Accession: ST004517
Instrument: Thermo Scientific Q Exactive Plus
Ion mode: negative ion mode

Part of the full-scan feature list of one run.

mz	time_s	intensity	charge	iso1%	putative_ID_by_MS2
199.098	531	2.5e6	1	11	C10H15O4-
243.124	536	2.1e6	1	13
297.098	536	1.3e6	1	14
283.119	538	3.9e6	1	15
89.024	538	1.8e6	-	-
393.195	542	1.3e6	1	19
317.151	543	4.3e6	1	19
267.124	551	3.7e6	1	15
89.024	551	1.9e6	-	-
253.051	552	1.2e7	1	16
89.024	555	1.8e6	-	-
393.195	557	2.1e6	1	19
301.145	558	1.8e6	1	19
393.195	567	1.3e6	1	19
89.024	567	1.9e6	-	-
652.298	569	1.8e6	1	37
589.303	570	5.3e7	1	37
1179.636	570	2.0e6	1	77
89.024	574	1.8e6	-	-
301.035	578	1.1e7	1	16
112.986	580	1.2e6	-	-
89.024	581	1.8e6	-	-
89.024	589	1.7e6	-	-
89.024	593	1.7e6	-	-
469.281	594	2.1e6	1	27
89.024	598	1.5e6	-	-
112.986	604	1.2e6	-	-
407.280	608	2.8e7	1	27	C24H39O5-
453.286	608	1.7e7	1	27
815.591	608	1.6e6	1	49
89.024	609	1.9e6	-	-
89.024	610	1.8e6	-	-
89.025	621	1.6e6	-	-
225.113	626	2.1e6	1	13	C12H17O4-
514.285	629	3.0e6	1	30
89.024	630	1.6e6	-	-
200.129	632	3.5e6	1	11	C10H18NO3-
112.986	632	1.2e6	-	-
451.270	636	3.9e6	1	28	C25H39O7-
375.185	636	1.8e6	1	19
